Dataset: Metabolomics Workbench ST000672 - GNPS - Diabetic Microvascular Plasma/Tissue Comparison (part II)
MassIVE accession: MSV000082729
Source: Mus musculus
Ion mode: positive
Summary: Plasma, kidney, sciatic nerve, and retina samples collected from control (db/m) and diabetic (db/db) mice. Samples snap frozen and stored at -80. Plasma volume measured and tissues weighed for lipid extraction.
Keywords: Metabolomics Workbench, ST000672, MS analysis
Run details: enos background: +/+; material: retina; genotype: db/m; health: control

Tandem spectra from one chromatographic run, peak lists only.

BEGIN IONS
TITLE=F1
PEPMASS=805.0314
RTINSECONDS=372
184.0743 23
313.2719 2
367.1953 8
431.1729 2
478.3088 5
550.3222 8
621.4813 4
621.5049 5
623.4832 6
623.5102 10
624.4940 1
624.5140 4
663.5288 4
686.2448 1
717.5784 7
717.6105 2
729.3067 2
745.4756 6
746.4730 1
759.4004 2
759.4286 11
760.4185 9
760.4497 1
782.5708 2
783.5533 3
802.4720 10
803.4467 4
805.0204 100
END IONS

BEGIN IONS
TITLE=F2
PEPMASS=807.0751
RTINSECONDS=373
125.0001 7
184.0726 100
803.9913 4
END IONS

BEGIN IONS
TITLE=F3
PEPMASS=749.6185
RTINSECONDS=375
184.0727 33
359.2541 2
360.2633 2
361.2723 5
362.2786 4
388.2599 3
389.2594 3
390.2754 2
391.2803 2
608.5113 10
651.5324 2
731.5066 2
734.5553 1
749.6113 100
END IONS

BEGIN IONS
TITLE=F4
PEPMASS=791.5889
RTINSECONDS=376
605.5477 6
606.5515 51
649.5157 9
650.5195 100
733.5533 6
END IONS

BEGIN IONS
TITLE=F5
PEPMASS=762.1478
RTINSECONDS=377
124.9998 5
184.0728 100
185.0761 22
186.0774 17
577.5129 7
621.4814 8
740.5605 6
741.5574 4
758.5643 8
END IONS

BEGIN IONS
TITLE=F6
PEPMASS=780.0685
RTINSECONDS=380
184.0735 73
185.0771 6
575.5069 11
580.5460 10
597.4868 39
623.4877 5
624.5076 31
625.5115 12
638.5112 5
638.5348 9
639.5142 5
721.4787 50
732.5610 9
733.5440 5
758.5650 62
759.5713 100
760.5699 53
END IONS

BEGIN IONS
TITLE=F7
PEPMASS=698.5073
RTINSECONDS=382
266.2883 2
304.2621 1
309.2429 2
311.2581 14
335.2609 16
336.2334 2
337.2744 3
339.2930 1
363.3029 1
364.2600 12
386.2422 1
388.2597 10
390.2794 3
434.2567 1
458.2719 4
486.2803 1
557.4886 18
681.4402 1
681.4684 2
696.2587 2
698.5090 100
END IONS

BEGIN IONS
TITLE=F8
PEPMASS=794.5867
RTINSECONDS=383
184.0733 8
605.5472 19
625.5124 4
651.5245 22
652.5276 15
653.5361 100
758.5681 8
780.5516 7
END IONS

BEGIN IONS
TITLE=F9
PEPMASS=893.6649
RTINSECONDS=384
184.0720 12
652.5351 12
806.5607 100
835.5943 12
END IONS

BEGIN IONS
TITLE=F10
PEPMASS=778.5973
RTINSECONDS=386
184.0737 8
637.5196 100
720.5508 16
END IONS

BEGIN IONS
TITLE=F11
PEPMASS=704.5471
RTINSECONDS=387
184.0733 100
185.0761 14
563.5020 43
END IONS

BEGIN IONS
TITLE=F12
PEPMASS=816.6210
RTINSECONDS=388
675.5314 100
758.5676 13
END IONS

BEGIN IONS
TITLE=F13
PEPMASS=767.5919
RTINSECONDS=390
339.2895 7
340.2919 6
625.5168 10
626.5203 100
END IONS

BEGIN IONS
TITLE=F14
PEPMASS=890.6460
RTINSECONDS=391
184.0732 10
548.5327 6
705.5770 11
759.5731 5
792.6615 6
832.5826 100
872.6477 8
890.6362 52
END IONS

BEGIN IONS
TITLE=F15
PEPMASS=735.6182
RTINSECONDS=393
125.0001 6
184.0730 100
185.0759 34
733.2261 7
END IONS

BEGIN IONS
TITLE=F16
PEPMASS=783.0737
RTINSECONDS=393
184.0729 100
185.0770 4
END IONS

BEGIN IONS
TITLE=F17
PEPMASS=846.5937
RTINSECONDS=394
184.0730 13
367.1982 2
743.4322 1
759.5685 3
786.4728 26
846.5982 100
END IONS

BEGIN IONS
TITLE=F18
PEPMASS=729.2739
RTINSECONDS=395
184.0726 100
264.2686 25
265.2657 7
365.2707 6
366.2637 5
384.2571 5
385.2794 5
530.5162 5
531.5334 10
549.5397 33
567.5461 7
707.5416 9
710.5955 20
711.5904 55
712.4790 10
END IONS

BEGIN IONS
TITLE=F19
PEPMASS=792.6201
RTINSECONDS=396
184.0733 39
651.5316 100
734.5670 67
END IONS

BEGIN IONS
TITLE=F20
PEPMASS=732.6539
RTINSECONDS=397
125.0000 6
184.0731 100
185.0760 32
714.5961 10
730.2687 5
END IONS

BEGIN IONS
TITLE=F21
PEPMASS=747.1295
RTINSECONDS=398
184.0726 100
185.0765 7
479.3310 5
699.4799 5
734.5668 18
735.5745 24
736.5728 19
737.5751 10
END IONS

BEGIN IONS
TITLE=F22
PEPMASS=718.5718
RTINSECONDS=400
184.0733 23
577.5181 51
718.5669 100
END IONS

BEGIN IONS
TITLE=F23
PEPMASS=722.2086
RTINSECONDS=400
184.0728 100
185.0739 26
185.1521 10
186.0790 10
359.2513 32
364.2560 80
553.4948 18
580.5411 18
607.5799 9
END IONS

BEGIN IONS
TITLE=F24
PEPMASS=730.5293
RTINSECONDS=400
184.0730 14
589.5189 100
589.5562 8
712.5952 17
END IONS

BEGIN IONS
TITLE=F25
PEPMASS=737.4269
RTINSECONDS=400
184.0730 100
185.0762 43
186.0774 32
187.0796 4
735.2247 4
END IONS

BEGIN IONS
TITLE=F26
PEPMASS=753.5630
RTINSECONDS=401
362.2753 6
364.2835 5
478.3271 43
551.5015 8
610.5245 17
611.5301 22
612.5322 100
625.4182 8
694.5065 8
713.4487 7
734.5656 4
END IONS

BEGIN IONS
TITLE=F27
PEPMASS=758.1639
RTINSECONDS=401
184.0733 100
185.0759 4
699.4898 5
734.5674 5
756.5450 4
END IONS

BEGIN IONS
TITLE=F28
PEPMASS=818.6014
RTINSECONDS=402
184.0732 16
677.5472 23
734.5704 2
735.5633 19
760.5797 39
818.5953 100
END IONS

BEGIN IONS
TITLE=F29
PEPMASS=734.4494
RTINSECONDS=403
86.0978 5
124.9997 13
184.0725 100
184.8582 10
184.9655 6
185.0645 9
185.1677 8
478.3276 7
496.3381 11
551.5011 4
732.2249 23
END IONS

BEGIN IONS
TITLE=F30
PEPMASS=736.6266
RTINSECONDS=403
125.0004 7
184.0730 100
185.0760 55
186.0775 29
734.2227 10
END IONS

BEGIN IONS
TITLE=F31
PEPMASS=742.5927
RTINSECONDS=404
184.0732 87
341.3063 4
601.5168 100
627.5317 14
734.5679 31
END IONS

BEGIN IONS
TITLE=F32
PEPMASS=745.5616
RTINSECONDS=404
184.0732 80
185.0766 11
603.5336 9
604.5356 100
734.5647 35
END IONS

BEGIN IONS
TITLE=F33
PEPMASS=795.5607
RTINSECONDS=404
184.0732 16
652.5338 23
653.5341 24
654.5432 100
END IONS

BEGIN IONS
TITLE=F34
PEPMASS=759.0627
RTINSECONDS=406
184.0727 100
185.0766 10
734.5668 11
735.5732 8
756.5484 12
757.5511 10
759.0657 5
END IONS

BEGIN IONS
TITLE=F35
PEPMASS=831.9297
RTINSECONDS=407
184.0719 57
603.5483 7
638.4682 5
690.5592 5
810.5654 12
810.5994 80
810.6544 8
811.6030 100
812.6032 34
END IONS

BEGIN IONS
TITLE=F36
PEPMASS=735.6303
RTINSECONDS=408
124.9997 5
184.0728 100
185.0757 30
733.2210 7
END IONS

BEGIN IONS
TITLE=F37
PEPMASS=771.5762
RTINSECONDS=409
184.0727 7
628.5353 8
629.5378 9
630.5404 45
723.4894 4
760.5868 19
771.5775 100
END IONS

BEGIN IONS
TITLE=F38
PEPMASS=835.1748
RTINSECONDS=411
125.0005 7
184.0739 100
185.0761 11
832.9414 4
END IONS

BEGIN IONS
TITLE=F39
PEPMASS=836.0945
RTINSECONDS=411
125.0004 5
184.0739 100
185.0767 18
832.9310 4
END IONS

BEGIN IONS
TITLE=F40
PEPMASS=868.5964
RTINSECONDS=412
184.0742 9
727.5627 57
810.6002 99
868.5888 100
END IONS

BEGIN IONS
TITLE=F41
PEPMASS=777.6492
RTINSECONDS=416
184.0731 45
364.2596 13
365.2642 8
385.2735 10
386.2777 11
388.2932 2
392.2921 6
393.2942 5
413.3044 17
414.3086 24
537.3190 2
635.5413 2
636.5405 30
759.5458 3
777.6380 100
END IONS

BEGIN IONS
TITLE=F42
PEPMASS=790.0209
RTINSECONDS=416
184.0727 100
185.0755 36
186.0782 22
605.5490 15
649.5159 14
END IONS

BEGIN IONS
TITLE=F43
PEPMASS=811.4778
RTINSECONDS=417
125.0002 8
184.0731 100
185.0757 37
809.0120 18
END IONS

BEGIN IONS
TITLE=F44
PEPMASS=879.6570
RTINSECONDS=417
184.0736 48
185.0773 5
651.5352 90
792.5494 100
811.6074 10
879.6540 52
END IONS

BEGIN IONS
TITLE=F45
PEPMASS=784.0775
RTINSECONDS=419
184.0736 100
185.0785 10
186.0754 5
343.1991 5
600.4828 6
600.5092 6
627.5212 12
628.5323 12
628.5623 14
642.5578 11
724.4929 9
724.5224 6
734.5660 7
735.5471 5
756.5486 6
756.5840 6
763.4564 9
774.5105 11
784.0731 8
END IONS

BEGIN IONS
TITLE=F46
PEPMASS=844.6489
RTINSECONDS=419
184.0734 13
659.5955 16
703.5598 5
786.5980 100
END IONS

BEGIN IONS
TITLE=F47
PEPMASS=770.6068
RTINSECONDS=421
341.3051 5
342.3085 6
627.5342 11
628.5371 17
629.5400 100
END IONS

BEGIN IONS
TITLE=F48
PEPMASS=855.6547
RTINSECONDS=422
184.0721 25
341.3030 6
627.5338 82
768.5499 100
810.5968 17
END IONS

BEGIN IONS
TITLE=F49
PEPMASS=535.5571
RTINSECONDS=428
252.2697 8
253.2722 9
264.2687 92
265.2719 100
282.2791 13
283.2821 14
505.5197 8
517.5140 24
END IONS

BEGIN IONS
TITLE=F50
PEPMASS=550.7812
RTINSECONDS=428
477.4572 47
533.5723 100
END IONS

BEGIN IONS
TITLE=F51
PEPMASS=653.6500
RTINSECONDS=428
102.1286 52
252.2754 7
264.2668 35
265.2679 18
282.2785 9
283.2809 4
516.5106 13
517.5219 4
534.5246 100
535.5276 13
536.5286 59
552.5357 27
553.5430 8
554.5400 19
653.6486 95
END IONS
